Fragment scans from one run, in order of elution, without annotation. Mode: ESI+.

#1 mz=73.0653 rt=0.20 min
73.0653: 1000
55.0548: 264
66.5078: 156
55.2022: 152

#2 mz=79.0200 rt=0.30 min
79.0217: 1000
56.9655: 778
63.9984: 555
61.0113: 137
77.1330: 73
50.3564: 61

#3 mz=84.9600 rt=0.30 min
56.9655: 1000
84.9600: 423
67.0547: 219
67.0170: 149

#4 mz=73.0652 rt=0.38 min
73.0653: 1000
55.0549: 200

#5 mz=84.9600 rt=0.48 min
56.9654: 1000
84.9599: 455
67.0546: 259
67.0170: 103

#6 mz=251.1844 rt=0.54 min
149.0229: 1000
59.0498: 249
120.0569: 147
214.9174: 132
194.9403: 98
232.9276: 93
98.9843: 85
177.0544: 44
101.0597: 43
150.0266: 40
163.0750: 37
162.0994: 34
186.9223: 32
210.9504: 31
158.9276: 29
204.9323: 28
88.0758: 24
81.0701: 24

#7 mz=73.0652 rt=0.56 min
73.0653: 1000
55.0549: 227
56.0499: 89
71.4855: 86
51.5038: 86
53.4209: 68

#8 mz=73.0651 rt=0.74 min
73.0651: 1000
55.0548: 379
56.0500: 99
56.9654: 94
53.4181: 79
50.6392: 77
58.3558: 70
51.7815: 60

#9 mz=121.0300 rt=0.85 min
84.9601: 1000
102.9703: 70
93.0702: 68
121.0284: 61
56.9654: 40
78.9976: 21

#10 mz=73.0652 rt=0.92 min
73.0651: 1000
55.0548: 429
56.9653: 120
56.0502: 117
61.8228: 101
65.3248: 83
51.5090: 76
60.4729: 74

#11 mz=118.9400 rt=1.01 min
91.0545: 1000
72.9377: 179
102.0134: 161
97.0078: 132
78.9974: 118
90.9479: 98
56.9427: 40
58.0657: 40
59.0736: 32
100.9173: 21

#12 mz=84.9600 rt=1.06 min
56.9655: 1000
84.9601: 436

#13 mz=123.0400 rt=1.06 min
86.9930: 1000
105.0033: 693
79.0182: 347
68.9826: 304
56.9654: 147
88.0234: 146
70.0130: 128
87.9937: 96
106.0041: 60
81.0702: 46
100.0244: 45
82.0141: 41
79.0545: 36
69.9833: 25
61.0078: 22

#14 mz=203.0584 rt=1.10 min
175.0808: 1000
84.9601: 704
161.0116: 293
145.0165: 282
163.0272: 234
98.9754: 227
103.0240: 165
129.0397: 150
116.9857: 134
117.9796: 133
193.0909: 125
56.9654: 122
131.0550: 118
147.0494: 114
85.0137: 108
175.0446: 107
157.0495: 105
99.9691: 102

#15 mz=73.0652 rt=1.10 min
56.9655: 1000
73.0652: 266
55.0549: 70
53.4259: 22
56.0501: 21

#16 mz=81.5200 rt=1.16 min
71.0296: 1000
56.9655: 316
60.9583: 102
58.9985: 89
72.0283: 67
62.0244: 48

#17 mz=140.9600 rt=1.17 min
82.0142: 1000
100.0245: 872
113.9636: 167
86.9560: 103
118.0349: 98
84.9600: 80
112.0505: 76
112.9669: 66
101.0254: 62
95.0858: 62
72.9375: 61
86.9643: 58
83.0149: 58
56.9654: 44
99.9352: 27
117.9458: 26
55.9460: 22
96.9722: 20

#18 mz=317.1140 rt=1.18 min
214.9165: 1000
232.9269: 815
84.9600: 393
186.9225: 342
248.9002: 311
216.9505: 271
230.8894: 264
250.9388: 160
248.9565: 130
112.0508: 109
234.9611: 95
299.1146: 92
204.9321: 87
252.8935: 86
218.9850: 83
281.9987: 81
246.0339: 71
90.0252: 67

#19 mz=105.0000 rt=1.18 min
86.9930: 1000
68.9826: 859
105.0033: 360
60.0814: 88
87.9937: 70
56.9654: 69
69.9834: 60
95.0493: 33
84.9599: 27

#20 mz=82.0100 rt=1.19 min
71.0296: 1000
80.0348: 279
58.9984: 86
56.9655: 80
62.0244: 31

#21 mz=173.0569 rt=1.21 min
128.0189: 1000
110.0087: 696
82.0141: 117
84.9600: 86
100.0245: 84
86.9931: 66
146.0294: 64
131.9611: 56
109.1013: 36
132.9979: 36
67.0549: 34
131.9510: 34
155.9734: 32
105.0034: 30
95.0856: 30
126.9720: 29
132.0038: 29
131.0187: 28

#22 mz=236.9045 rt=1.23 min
191.0584: 1000
218.9474: 796
84.9600: 703
217.9510: 537
219.0534: 488
173.0481: 270
200.9373: 244
209.0681: 171
199.9408: 157
147.0324: 156
197.0121: 46
218.0328: 42
159.0650: 42
191.0217: 42
189.9568: 41
189.0427: 35
218.9819: 31
219.0885: 31

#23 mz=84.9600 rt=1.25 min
56.9654: 1000
84.9599: 295

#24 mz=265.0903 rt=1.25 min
134.0320: 1000
122.0710: 570
218.9825: 301
265.0898: 221
219.9079: 203
219.0896: 200
247.9021: 197
84.9601: 176
201.8966: 155
229.8916: 155
144.0471: 126
200.9725: 126
247.0851: 102
175.0637: 76
246.9433: 76
191.9136: 74
173.9032: 73
104.1068: 45

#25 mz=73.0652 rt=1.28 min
56.9655: 1000
73.0652: 159
55.0549: 56
56.0500: 29
59.1542: 27
62.8114: 27
60.4919: 27
67.1822: 23
57.3534: 21

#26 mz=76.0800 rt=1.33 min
58.0657: 1000
76.0761: 360
59.0736: 357
56.9654: 256

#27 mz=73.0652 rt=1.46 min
73.0654: 1000
55.0548: 318
56.0501: 271
56.9653: 253
52.4320: 127
52.5413: 106
63.0476: 104
50.6384: 103
50.6463: 96

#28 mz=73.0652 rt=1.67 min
73.0653: 1000
55.0549: 385
56.0500: 131
68.3384: 92
55.9957: 77

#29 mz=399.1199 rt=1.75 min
184.0633: 1000
104.1071: 624
206.0449: 208
205.0685: 64
127.0390: 42
105.1104: 35
135.0237: 28
177.0333: 28
340.1301: 28
113.1401: 27
221.9928: 27
86.0967: 25
77.9757: 25
97.0293: 25
58.9759: 20

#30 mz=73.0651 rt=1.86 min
73.0652: 1000
55.0547: 166
56.4570: 137
57.7807: 130
57.7236: 127
64.0680: 117
61.4283: 115
53.6236: 109
52.3547: 103
60.2642: 101
63.0649: 100

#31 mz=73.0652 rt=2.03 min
73.0652: 1000
55.0549: 195
56.0501: 165
71.1399: 87
51.2262: 83

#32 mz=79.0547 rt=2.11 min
63.9983: 1000
56.9654: 954
79.0548: 249
64.7582: 162
71.3198: 159
61.0111: 142
51.5019: 135
67.5103: 128

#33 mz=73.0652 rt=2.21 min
73.0652: 1000
55.0549: 176
56.0501: 91
54.8282: 74
50.4574: 68
67.3167: 67

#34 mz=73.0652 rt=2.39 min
73.0653: 1000
55.0548: 364
56.0500: 166
56.9655: 107
62.5691: 83
70.2598: 74
64.1838: 73
63.9711: 72
51.8413: 70

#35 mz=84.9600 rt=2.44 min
56.9655: 1000
84.9600: 195
67.0549: 174
67.0172: 72
62.9224: 65

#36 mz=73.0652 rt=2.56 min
73.0654: 1000
55.0548: 381
56.9654: 172
56.0501: 104
63.8995: 66
51.5017: 64
54.4213: 58

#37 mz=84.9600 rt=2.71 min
56.9654: 1000
84.9600: 298
67.0547: 136
67.0171: 108
72.9184: 60

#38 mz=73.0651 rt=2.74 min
73.0652: 1000
55.0548: 356
56.9655: 163
56.0501: 132
61.8034: 86
51.5030: 74
70.4781: 69

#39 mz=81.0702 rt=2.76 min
81.0703: 1000
79.0548: 669
53.0393: 58

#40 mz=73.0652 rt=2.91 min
73.0651: 1000
55.0550: 170
56.0501: 141
63.7553: 81
60.2637: 78

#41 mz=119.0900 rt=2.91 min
91.0545: 1000
102.0130: 209
72.9375: 177
78.9973: 175
97.0077: 138
90.9479: 117
57.0704: 40
92.0578: 31
79.0547: 29
60.9870: 26

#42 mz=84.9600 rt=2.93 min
56.9654: 1000
67.0548: 308
84.9601: 163
67.0171: 161

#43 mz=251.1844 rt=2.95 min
149.0229: 1000
59.0498: 180
120.0570: 144
98.9845: 52
101.0600: 48
177.0544: 39
163.0760: 35
214.9167: 34

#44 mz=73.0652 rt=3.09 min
73.0651: 1000
55.0548: 230
56.9654: 142
57.0339: 126
52.9958: 77

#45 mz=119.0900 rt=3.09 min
91.0545: 1000
102.0131: 186
78.9974: 150
97.0079: 110
72.9376: 91
90.9480: 65
56.9429: 25
92.0578: 21
79.0548: 20

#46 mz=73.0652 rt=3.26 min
73.0653: 1000
55.0549: 354
56.0500: 81
69.7698: 81
62.3505: 75
58.5434: 70

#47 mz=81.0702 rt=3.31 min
81.0703: 1000
79.0547: 640
70.1043: 49

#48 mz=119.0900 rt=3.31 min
91.0545: 1000
78.9975: 175
102.0132: 150
97.0077: 129
72.9377: 99
90.9478: 33
56.9653: 24
56.9428: 23

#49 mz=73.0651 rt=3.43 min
73.0653: 1000
55.0548: 379
56.0501: 145
56.9654: 123

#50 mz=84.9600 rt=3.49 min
56.9654: 1000
84.9599: 289
67.0171: 157
67.0548: 57

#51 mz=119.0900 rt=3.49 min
91.0545: 1000
102.0133: 167
78.9975: 164
97.0078: 157
72.9376: 154
90.9482: 95
92.0581: 37
56.9655: 29
56.9428: 24
60.9871: 21

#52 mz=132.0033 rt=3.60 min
72.9376: 1000
113.9636: 709
90.9480: 240
73.0653: 113
114.0914: 39
115.0758: 28
60.0450: 27
86.0604: 26

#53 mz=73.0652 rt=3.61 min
73.0653: 1000
55.0548: 147
56.9654: 124
56.0500: 59
56.9283: 58
68.1391: 57

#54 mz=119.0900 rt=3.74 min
91.0545: 1000
78.9975: 194
102.0131: 188
72.9374: 126
97.0080: 118
90.9482: 105
92.0580: 36
56.9429: 24
79.0545: 22

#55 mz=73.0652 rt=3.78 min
73.0653: 1000
56.0503: 169
55.0550: 151
60.8069: 145
70.6351: 107
70.5366: 105
67.6720: 99
51.4973: 98

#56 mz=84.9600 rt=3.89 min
56.9654: 1000
84.9601: 276
67.0549: 97
83.0764: 39

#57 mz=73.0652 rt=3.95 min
73.0653: 1000
55.0549: 227
56.0501: 140
56.9655: 136
56.7975: 87
52.7864: 70
50.7936: 60

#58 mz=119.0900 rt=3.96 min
91.0545: 1000
78.9975: 172
102.0131: 162
72.9376: 127
97.0081: 108
90.9479: 67
56.9429: 32
92.0579: 25
60.9871: 24

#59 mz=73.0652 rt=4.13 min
73.0652: 1000
55.0549: 407
56.9654: 107
56.0501: 76
68.6956: 65
67.1012: 55

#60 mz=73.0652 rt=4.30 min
73.0653: 1000
53.4203: 211
55.0548: 161
60.0404: 155
63.9552: 147
51.1651: 139

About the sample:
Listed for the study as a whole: Bacteria, Fungi
MS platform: Q Exactive Plus
Preparation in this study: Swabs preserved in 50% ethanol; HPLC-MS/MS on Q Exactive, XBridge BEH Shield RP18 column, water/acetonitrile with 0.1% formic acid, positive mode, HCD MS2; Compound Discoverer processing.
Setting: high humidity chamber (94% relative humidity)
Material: building material coupon swab
Dataset: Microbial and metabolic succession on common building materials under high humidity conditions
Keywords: metabolomics, built environment
MassIVE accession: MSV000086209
